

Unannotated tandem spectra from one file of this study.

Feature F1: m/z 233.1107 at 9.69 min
[
55.054	3
83.086	5
151.033	71
233.111	100
]
